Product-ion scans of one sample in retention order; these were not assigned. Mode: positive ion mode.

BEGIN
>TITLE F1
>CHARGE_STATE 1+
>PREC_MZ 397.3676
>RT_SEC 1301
Ion m/z  rel. int.
57.027  60
66.983  24
69.052  45
71.010  54
81.078  65
83.081  41
85.058  43
95.079  100
97.076  38
111.012  27
119.102  81
121.068  31
123.064  28
133.081  30
137.157  21
149.089  20
161.147  20
165.053  28
177.030  16
199.061  15
227.183  16
271.058  17
315.356  21
327.067  89
341.190  48
351.241  17
369.912  20
379.237  16
END

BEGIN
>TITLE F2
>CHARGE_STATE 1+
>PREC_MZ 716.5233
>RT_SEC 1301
Ion m/z  rel. int.
85.990  2
89.093  10
95.109  3
119.096  6
125.064  2
133.031  7
149.118  2
177.161  4
184.050  100
185.081  3
264.927  3
271.061  3
283.015  3
300.258  3
337.293  4
415.182  2
427.942  2
447.227  2
469.825  2
490.012  4
510.796  2
511.857  3
534.086  5
536.623  7
575.780  2
580.008  3
603.449  3
END

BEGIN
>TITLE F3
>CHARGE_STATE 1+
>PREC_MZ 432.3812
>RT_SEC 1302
Ion m/z  rel. int.
57.041  16
69.085  6
71.059  16
83.087  7
119.095  16
135.123  7
151.120  16
152.140  6
165.126  30
166.079  32
167.068  100
168.042  49
177.119  8
178.081  6
179.075  11
180.109  6
181.080  6
189.067  6
193.123  14
194.136  8
203.115  7
204.143  6
207.098  19
208.099  14
221.130  11
222.118  9
404.377  8
414.431  10
END

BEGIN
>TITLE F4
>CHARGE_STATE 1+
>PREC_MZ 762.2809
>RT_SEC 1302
Ion m/z  rel. int.
68.967  15
71.061  5
74.010  7
83.062  17
96.998  13
98.116  6
110.987  4
126.082  5
154.077  5
180.174  4
184.040  23
185.091  4
241.230  22
266.285  11
267.334  17
301.917  3
469.459  4
490.063  100
491.083  51
519.420  4
534.028  37
534.963  20
535.364  11
701.111  5
701.509  4
703.565  4
744.882  5
745.255  56
END

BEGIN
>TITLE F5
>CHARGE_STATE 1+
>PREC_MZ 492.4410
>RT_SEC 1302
Ion m/z  rel. int.
56.905  6
71.101  13
74.046  15
80.956  9
85.054  11
102.035  52
103.978  4
123.086  8
148.850  13
163.203  8
165.133  40
193.160  5
202.120  9
205.209  7
275.273  5
314.061  6
363.090  6
363.412  9
373.232  9
379.250  5
384.892  4
392.065  10
393.019  4
419.268  9
429.439  100
432.440  6
436.800  4
474.811  5
END

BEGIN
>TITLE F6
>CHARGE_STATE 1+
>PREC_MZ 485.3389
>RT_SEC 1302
Ion m/z  rel. int.
59.983  50
71.049  5
87.972  5
99.048  5
102.061  15
109.091  6
174.988  5
181.177  7
185.193  4
193.210  4
203.017  6
220.232  3
227.141  6
288.958  5
289.320  3
303.178  4
308.210  6
318.317  4
345.213  17
374.157  41
415.394  5
429.171  16
430.245  100
430.849  9
433.382  9
444.271  8
467.957  4
468.371  5
END

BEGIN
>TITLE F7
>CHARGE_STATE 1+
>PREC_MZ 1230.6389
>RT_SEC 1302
Ion m/z  rel. int.
198.868  7
236.899  7
264.794  7
337.190  6
356.895  4
369.318  6
469.323  99
486.040  5
526.224  10
594.645  11
600.341  5
617.294  7
653.557  4
659.548  7
660.463  6
740.160  4
782.405  7
784.293  100
784.674  8
785.000  4
804.396  7
846.490  6
876.346  4
886.042  4
908.135  6
917.613  5
1085.523  5
1126.616  7
END

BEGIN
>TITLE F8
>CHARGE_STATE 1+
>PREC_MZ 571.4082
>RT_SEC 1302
Ion m/z  rel. int.
71.038  14
78.951  6
81.034  9
84.932  8
89.055  10
97.057  9
97.984  6
123.158  11
125.053  93
149.054  6
347.093  9
366.203  48
366.752  7
369.246  6
418.142  18
444.229  17
459.346  9
460.357  15
461.367  19
469.369  100
487.341  22
487.756  7
497.314  7
515.364  22
525.570  8
543.223  9
543.529  23
553.235  6
END

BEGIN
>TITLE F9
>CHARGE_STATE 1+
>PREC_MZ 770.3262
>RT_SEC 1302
Ion m/z  rel. int.
70.972  2
86.055  5
95.072  2
103.892  2
184.064  91
314.288  100
489.976  4
END

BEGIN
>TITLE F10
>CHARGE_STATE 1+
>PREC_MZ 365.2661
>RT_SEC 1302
Ion m/z  rel. int.
57.002  87
69.089  47
71.056  45
81.004  80
83.093  71
85.117  39
95.069  86
107.051  32
109.108  100
110.970  49
121.051  38
123.069  54
137.117  43
151.015  26
164.990  31
197.051  78
211.201  20
233.021  32
243.207  24
247.212  26
251.015  24
263.259  37
305.007  39
319.223  23
321.400  21
329.346  37
337.418  46
347.194  69
END

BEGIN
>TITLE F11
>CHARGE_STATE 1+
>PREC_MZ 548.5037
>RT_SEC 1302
Ion m/z  rel. int.
70.986  4
83.058  7
85.110  42
95.097  10
103.041  100
119.034  8
123.052  12
137.079  5
163.177  7
165.142  8
184.152  7
229.239  5
233.180  5
237.129  7
262.942  5
277.287  8
289.100  20
307.012  6
347.395  6
363.175  5
381.101  6
437.237  14
483.355  4
485.310  24
493.281  17
513.330  9
531.257  11
531.565  12
END

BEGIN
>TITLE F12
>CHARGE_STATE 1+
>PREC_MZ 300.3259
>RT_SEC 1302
Ion m/z  rel. int.
42.917  4
54.979  32
56.941  54
69.081  81
71.032  34
81.081  4
83.065  92
85.098  21
95.111  4
97.063  80
102.018  2
123.099  5
125.096  6
139.137  2
159.140  2
216.218  3
254.196  3
282.016  4
283.341  100
END

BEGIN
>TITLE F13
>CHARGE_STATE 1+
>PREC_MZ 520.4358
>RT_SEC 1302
Ion m/z  rel. int.
56.053  3
56.958  4
71.013  4
74.103  100
75.081  14
80.983  4
95.027  5
102.119  4
104.062  49
105.097  14
123.128  8
163.008  5
165.083  34
166.136  12
184.031  74
185.088  21
189.060  3
202.037  3
205.068  5
218.971  3
299.170  3
304.333  3
412.338  3
429.491  16
430.487  93
450.426  3
465.332  14
503.370  23
END

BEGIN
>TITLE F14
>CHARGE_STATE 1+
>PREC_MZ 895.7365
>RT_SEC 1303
Ion m/z  rel. int.
118.992  9
165.163  10
166.111  10
184.124  21
185.870  16
434.100  15
437.528  14
449.393  52
450.349  82
450.786  13
451.251  100
451.686  23
452.979  9
469.366  11
479.283  9
536.797  9
549.727  17
581.504  13
586.129  18
615.432  9
618.362  14
653.757  9
659.356  9
663.763  9
719.895  11
724.121  11
803.770  17
838.639  11
END

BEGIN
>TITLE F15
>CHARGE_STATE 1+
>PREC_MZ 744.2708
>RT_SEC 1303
Ion m/z  rel. int.
69.042  15
70.961  2
73.996  6
83.090  19
85.107  5
97.119  16
111.107  10
112.133  3
125.133  2
126.131  2
140.006  3
154.048  2
168.173  2
182.071  4
184.073  8
240.276  28
266.277  14
284.352  2
394.878  2
490.007  100
490.750  4
496.784  3
511.758  3
534.080  30
538.957  4
603.523  2
620.746  2
700.262  7
END

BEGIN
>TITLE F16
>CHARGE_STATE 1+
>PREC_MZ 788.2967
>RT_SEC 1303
Ion m/z  rel. int.
69.074  5
81.112  12
82.992  7
85.000  6
95.134  21
97.070  10
111.105  3
113.993  4
123.095  9
137.089  2
142.133  4
151.080  2
184.064  16
197.130  14
222.255  2
249.254  4
266.221  7
267.291  100
292.267  10
310.328  93
310.891  2
315.280  5
END

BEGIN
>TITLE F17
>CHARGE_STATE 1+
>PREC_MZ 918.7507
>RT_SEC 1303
Ion m/z  rel. int.
469.392  36
470.384  100
471.327  81
471.765  7
472.328  34
END

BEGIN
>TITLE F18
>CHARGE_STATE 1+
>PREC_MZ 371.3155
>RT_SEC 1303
Ion m/z  rel. int.
57.036  9
68.965  3
71.003  7
81.113  5
83.070  5
85.073  4
95.102  6
109.142  4
137.074  3
149.057  14
163.062  16
165.039  100
173.115  4
175.053  7
177.061  18
179.128  4
187.091  6
189.222  3
191.102  21
201.156  5
205.108  18
219.121  10
233.117  5
247.164  3
303.244  4
317.156  11
345.326  5
355.280  4
END

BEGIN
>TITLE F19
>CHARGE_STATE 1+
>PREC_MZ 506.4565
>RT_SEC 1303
Ion m/z  rel. int.
60.011  100
74.049  6
88.039  9
102.055  3
166.970  3
219.106  3
250.070  2
342.393  2
359.029  7
367.204  12
429.244  9
429.742  3
450.333  2
470.238  3
488.377  2
END

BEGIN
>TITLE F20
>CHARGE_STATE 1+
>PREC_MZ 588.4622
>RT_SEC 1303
Ion m/z  rel. int.
88.106  13
142.077  100
163.065  9
165.065  29
177.051  2
205.002  5
219.154  3
233.117  2
401.344  2
429.390  85
430.103  2
524.406  3
END

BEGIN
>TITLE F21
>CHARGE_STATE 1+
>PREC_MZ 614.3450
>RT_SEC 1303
Ion m/z  rel. int.
61.964  3
314.301  44
315.356  100
END

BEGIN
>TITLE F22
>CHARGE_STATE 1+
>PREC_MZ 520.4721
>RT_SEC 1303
Ion m/z  rel. int.
56.967  2
71.075  3
74.055  100
88.067  4
102.120  7
104.074  59
126.005  2
138.162  3
158.993  3
160.068  3
163.112  8
165.111  26
175.134  3
184.054  90
191.091  2
205.114  4
219.140  3
383.284  5
401.238  3
429.410  95
464.200  7
502.398  13
END

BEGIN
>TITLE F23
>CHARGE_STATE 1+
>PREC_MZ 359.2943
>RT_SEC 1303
Ion m/z  rel. int.
56.995  11
69.044  5
71.037  7
81.067  5
83.118  5
95.055  8
97.124  4
99.039  18
100.034  7
109.136  7
149.107  19
151.056  3
163.157  17
165.093  100
173.065  5
175.113  9
177.083  21
187.084  5
189.197  4
191.113  24
201.144  5
205.130  19
219.167  12
233.100  5
247.152  5
289.234  4
317.255  4
341.233  6
END

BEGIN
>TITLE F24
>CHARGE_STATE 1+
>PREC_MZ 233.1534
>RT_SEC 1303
Ion m/z  rel. int.
55.003  15
56.998  60
59.006  17
69.021  16
81.054  14
95.032  47
104.955  18
107.056  28
109.085  13
121.048  26
133.054  15
135.032  38
137.111  16
139.046  12
145.126  25
149.064  74
151.083  11
158.983  19
163.003  40
165.113  67
174.974  20
177.014  100
187.131  37
189.007  21
191.110  67
205.036  32
215.052  40
218.069  15
END

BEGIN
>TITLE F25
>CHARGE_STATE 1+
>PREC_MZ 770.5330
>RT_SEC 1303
Ion m/z  rel. int.
86.055  4
125.011  2
184.092  94
185.053  3
314.270  100
490.168  4
770.541  13
END

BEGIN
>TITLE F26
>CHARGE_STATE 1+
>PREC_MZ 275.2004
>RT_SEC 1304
Ion m/z  rel. int.
56.965  14
69.024  8
81.016  19
95.073  15
105.053  31
107.097  9
121.065  8
122.980  18
135.009  15
137.126  17
149.011  48
151.058  8
159.108  8
163.112  28
164.988  100
173.079  16
175.058  16
177.044  61
187.101  11
191.138  48
196.975  10
201.152  11
205.038  33
219.122  20
229.113  9
233.171  12
247.180  16
257.130  16
END

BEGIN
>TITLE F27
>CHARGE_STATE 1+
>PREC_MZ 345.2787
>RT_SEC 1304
Ion m/z  rel. int.
56.959  11
69.097  5
71.068  6
81.037  6
83.007  4
95.060  8
109.094  4
137.104  4
149.050  21
159.092  4
163.087  17
165.065  100
173.095  5
175.109  8
177.085  22
179.148  4
187.125  6
189.156  4
191.094  25
201.167  5
205.102  19
219.109  10
233.170  5
247.170  4
261.173  4
289.189  7
317.270  7
327.284  5
END

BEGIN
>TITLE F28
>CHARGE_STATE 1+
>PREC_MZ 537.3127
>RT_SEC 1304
Ion m/z  rel. int.
70.928  7
91.052  3
95.100  3
111.051  3
148.992  14
150.094  4
167.074  13
184.028  5
221.989  4
239.188  3
240.086  3
242.984  3
281.001  3
282.109  11
299.060  45
300.021  57
327.075  23
344.895  4
359.056  4
397.268  41
414.923  5
416.054  28
467.259  100
469.186  9
481.394  3
501.534  4
504.214  6
519.401  8
END

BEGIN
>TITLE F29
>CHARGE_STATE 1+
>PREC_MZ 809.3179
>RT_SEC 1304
Ion m/z  rel. int.
70.926  3
85.015  5
104.079  3
109.107  3
127.909  3
130.141  3
184.111  100
185.050  17
186.209  5
239.796  2
305.979  6
314.136  7
329.190  3
338.930  2
363.251  3
396.338  3
438.966  4
453.246  4
470.176  3
476.071  8
608.676  3
664.340  4
665.205  3
749.322  3
750.641  3
751.471  3
758.927  5
791.465  3
END

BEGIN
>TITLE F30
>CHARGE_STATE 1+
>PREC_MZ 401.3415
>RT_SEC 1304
Ion m/z  rel. int.
57.028  5
69.020  6
71.003  4
81.055  3
83.037  6
85.097  3
95.023  4
97.088  5
109.049  3
111.128  2
123.092  2
137.131  3
149.130  80
161.070  3
163.051  3
165.036  100
173.089  4
175.103  2
177.029  26
179.166  3
187.020  6
191.087  9
205.140  7
345.126  5
383.385  4
END

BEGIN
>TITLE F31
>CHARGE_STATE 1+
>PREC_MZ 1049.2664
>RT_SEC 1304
Ion m/z  rel. int.
164.974  43
166.816  19
175.082  21
229.050  20
331.210  12
356.783  15
398.937  21
413.032  19
427.919  24
429.018  15
429.484  57
455.016  27
461.208  19
468.818  16
469.768  19
470.729  21
496.936  53
498.045  12
510.969  15
511.784  56
538.705  16
539.066  62
578.819  51
620.151  13
620.560  26
621.017  100
638.930  13
791.330  12
END

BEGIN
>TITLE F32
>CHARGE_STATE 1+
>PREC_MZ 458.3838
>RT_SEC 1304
Ion m/z  rel. int.
56.891  8
71.102  10
82.987  3
85.089  4
88.093  5
89.020  4
95.018  5
109.057  18
121.048  5
126.839  5
127.155  100
133.104  5
135.112  5
139.074  14
153.031  18
157.140  6
165.126  5
181.058  39
185.063  13
198.807  3
203.090  45
308.354  48
315.286  6
346.177  6
401.699  5
402.297  30
416.413  4
440.261  4
END

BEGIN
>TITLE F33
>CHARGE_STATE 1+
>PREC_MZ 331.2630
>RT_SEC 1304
Ion m/z  rel. int.
56.925  12
69.016  5
71.071  7
81.067  7
95.096  10
99.031  6
109.093  6
123.134  5
135.030  5
137.160  6
149.098  19
163.124  17
165.037  100
173.161  5
175.103  9
177.085  27
179.147  4
187.137  7
189.126  5
191.129  25
201.123  5
205.147  20
219.185  9
233.229  5
261.218  4
275.134  5
303.223  6
313.231  5
END

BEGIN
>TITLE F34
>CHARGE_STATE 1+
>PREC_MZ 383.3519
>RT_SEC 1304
Ion m/z  rel. int.
54.951  3
56.979  38
66.972  12
69.049  7
71.047  33
81.053  11
83.055  8
85.099  23
95.062  20
109.024  12
113.024  5
119.054  4
121.024  4
123.137  9
131.152  4
133.039  4
145.036  5
147.045  5
149.059  3
159.184  40
161.100  4
173.126  100
187.051  46
197.079  4
201.072  8
229.152  3
327.194  7
356.114  4
END

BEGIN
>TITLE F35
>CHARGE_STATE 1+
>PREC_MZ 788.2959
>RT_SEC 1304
Ion m/z  rel. int.
69.051  9
81.027  21
82.047  6
83.042  10
85.091  9
95.086  27
96.034  9
97.112  12
98.116  7
109.140  26
110.121  6
111.027  5
112.051  6
114.054  6
123.078  12
124.129  5
137.170  5
165.113  5
184.047  37
185.069  5
197.210  11
268.237  79
292.226  11
293.285  18
310.092  6
311.278  100
343.226  5
489.869  5
END

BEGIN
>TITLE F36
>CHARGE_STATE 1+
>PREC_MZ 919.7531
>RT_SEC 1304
Ion m/z  rel. int.
104.991  2
124.882  2
150.990  2
183.928  9
305.134  3
351.670  2
433.462  2
469.271  18
469.572  14
470.415  68
470.968  16
471.391  100
472.338  85
472.879  7
473.489  28
474.065  5
540.461  3
554.890  3
561.951  2
584.378  4
592.451  3
613.346  3
649.489  3
656.256  2
668.655  3
765.379  4
803.305  2
811.888  4
END

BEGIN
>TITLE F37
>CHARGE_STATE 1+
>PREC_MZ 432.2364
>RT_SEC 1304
Ion m/z  rel. int.
57.083  14
71.093  14
119.150  12
151.134  13
152.135  6
164.169  6
165.152  28
166.154  32
167.105  100
168.060  43
177.083  7
178.183  6
179.123  10
180.158  6
181.115  5
189.114  6
191.116  5
192.138  5
193.120  15
194.108  9
203.122  6
204.131  6
207.134  19
208.123  12
221.127  10
222.098  8
404.366  7
414.407  9
END

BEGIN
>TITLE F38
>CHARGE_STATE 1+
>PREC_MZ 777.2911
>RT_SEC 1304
Ion m/z  rel. int.
83.062  4
86.016  7
95.127  3
109.136  5
123.064  3
125.145  3
147.093  3
184.025  100
185.054  16
238.289  7
238.967  3
264.247  21
282.167  23
331.142  2
356.778  2
357.926  2
427.692  4
490.200  4
511.902  10
523.430  3
527.714  2
572.411  3
593.425  3
594.444  12
760.305  7
END

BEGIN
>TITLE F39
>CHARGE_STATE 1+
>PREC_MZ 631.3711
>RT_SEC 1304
Ion m/z  rel. int.
85.088  2
184.061  8
185.184  2
241.125  2
280.914  3
314.266  53
315.278  100
315.788  3
436.362  3
489.904  3
615.314  45
END

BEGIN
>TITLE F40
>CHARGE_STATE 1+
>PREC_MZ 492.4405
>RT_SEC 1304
Ion m/z  rel. int.
56.996  7
71.027  12
73.903  6
81.053  20
83.047  11
109.028  14
123.128  15
136.990  14
164.060  7
164.906  35
165.829  8
202.107  8
221.153  8
245.055  9
291.891  9
297.236  7
339.215  9
363.168  7
363.898  8
381.230  51
412.721  9
420.176  11
430.264  66
433.292  14
437.197  100
437.720  10
474.977  7
475.494  45
END

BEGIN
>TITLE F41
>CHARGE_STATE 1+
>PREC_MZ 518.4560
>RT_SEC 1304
Ion m/z  rel. int.
56.929  3
88.089  51
97.117  2
104.062  6
117.080  2
159.020  100
183.948  4
247.296  2
265.266  7
381.354  95
419.244  3
420.248  7
431.343  14
459.296  9
476.262  7
END

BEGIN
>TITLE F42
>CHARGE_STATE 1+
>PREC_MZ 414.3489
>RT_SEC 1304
Ion m/z  rel. int.
56.997  7
71.075  5
81.085  4
95.098  3
97.067  4
109.051  3
111.068  3
121.044  3
133.066  3
151.033  4
177.078  7
189.052  31
190.173  10
191.019  5
201.150  3
202.775  3
203.150  100
204.122  13
205.071  20
217.193  4
217.958  4
219.268  4
231.127  3
232.172  4
233.025  3
245.059  4
259.130  4
308.270  24
END

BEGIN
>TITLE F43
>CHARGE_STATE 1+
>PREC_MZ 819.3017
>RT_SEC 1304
Ion m/z  rel. int.
84.994  24
91.955  20
93.104  18
95.109  64
97.033  52
99.057  24
100.953  19
105.060  20
109.044  35
111.087  46
115.077  23
119.017  17
122.941  27
133.062  36
136.984  20
161.180  23
163.144  50
165.056  26
183.974  100
221.048  22
245.214  87
263.131  89
280.247  29
511.873  21
602.766  19
655.357  16
728.662  26
775.501  16
END

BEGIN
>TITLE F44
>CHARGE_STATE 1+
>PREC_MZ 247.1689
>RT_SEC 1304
Ion m/z  rel. int.
54.948  13
56.958  27
66.958  16
80.913  16
82.977  14
93.066  24
95.068  25
107.124  23
109.083  38
111.110  11
121.090  22
123.052  16
131.026  13
135.090  36
137.096  11
149.070  77
158.959  21
163.071  43
165.079  100
173.118  25
175.069  13
177.098  75
187.046  31
191.136  81
201.096  29
205.044  33
219.249  15
229.125  40
END

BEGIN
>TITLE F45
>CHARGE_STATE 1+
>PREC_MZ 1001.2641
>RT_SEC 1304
Ion m/z  rel. int.
165.110  21
190.979  7
356.813  54
383.185  10
383.668  6
384.798  100
396.738  7
398.680  7
399.799  21
400.317  6
400.864  21
424.710  6
426.786  41
429.471  17
441.734  11
442.773  10
443.076  8
467.885  7
468.843  16
483.848  14
484.688  15
485.042  14
489.072  6
510.114  11
510.909  26
525.897  14
526.840  11
582.854  6
END

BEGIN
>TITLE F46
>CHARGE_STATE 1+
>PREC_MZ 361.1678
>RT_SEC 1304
Ion m/z  rel. int.
56.953  37
69.058  23
71.051  33
81.059  35
83.111  16
95.009  33
108.995  18
122.999  20
129.067  43
137.113  22
149.077  25
151.045  37
163.121  26
165.017  45
166.037  44
166.993  67
178.976  19
185.010  21
191.122  18
192.974  24
197.140  23
213.078  26
228.959  100
249.045  22
294.969  19
305.138  40
333.228  17
343.097  19
END

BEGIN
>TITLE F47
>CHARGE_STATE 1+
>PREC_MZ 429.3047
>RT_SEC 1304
Ion m/z  rel. int.
58.085  4
83.881  4
85.972  6
95.999  9
111.885  7
125.931  4
140.019  7
150.064  16
150.972  7
152.104  13
163.886  47
166.106  100
173.828  11
175.840  36
189.777  17
201.994  10
206.241  4
220.008  5
331.410  9
373.454  11
401.468  17
411.468  10
END

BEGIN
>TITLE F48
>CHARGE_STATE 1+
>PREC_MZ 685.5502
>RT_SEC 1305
Ion m/z  rel. int.
80.934  2
83.084  2
85.012  3
86.067  3
95.068  3
109.127  3
123.163  5
134.948  2
146.989  2
154.975  2
183.916  16
238.977  4
355.183  4
356.077  3
358.953  7
359.970  10
429.238  5
430.081  7
469.301  5
485.192  3
496.250  2
569.632  2
570.606  100
571.117  5
END

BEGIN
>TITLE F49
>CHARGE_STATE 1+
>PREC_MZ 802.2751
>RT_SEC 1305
Ion m/z  rel. int.
69.061  19
80.948  13
83.105  9
86.061  5
95.081  16
96.089  6
97.114  11
97.991  7
109.053  10
110.030  6
111.039  8
119.158  5
121.034  6
123.118  5
133.014  8
137.076  10
148.054  5
149.188  5
161.101  7
165.076  4
166.156  5
184.013  100
184.801  6
245.117  9
246.252  15
264.219  6
281.302  7
282.208  7
END

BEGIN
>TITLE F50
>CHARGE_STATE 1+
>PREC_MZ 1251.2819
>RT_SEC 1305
Ion m/z  rel. int.
98.000  14
112.123  4
126.002  6
137.128  2
140.086  12
154.080  5
167.999  10
179.172  3
182.087  19
192.871  2
196.253  3
209.901  2
210.244  6
252.175  100
269.172  12
295.274  4
312.935  3
441.090  2
481.092  3
522.275  3
533.639  4
702.184  4
932.264  2
951.249  3
1087.426  2
END

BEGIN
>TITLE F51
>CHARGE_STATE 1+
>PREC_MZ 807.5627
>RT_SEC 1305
Ion m/z  rel. int.
86.110  5
124.981  2
184.092  100
185.070  27
185.990  18
187.001  3
807.561  3
END

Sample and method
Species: Homo sapiens
Mass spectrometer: Orbitrap Eclipse
Material: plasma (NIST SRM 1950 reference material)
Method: MS/MS in quadrupole linear ion trap
Data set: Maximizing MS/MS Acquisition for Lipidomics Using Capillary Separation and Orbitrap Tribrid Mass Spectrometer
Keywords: lipidomics, nanoLC, tribrid instrument
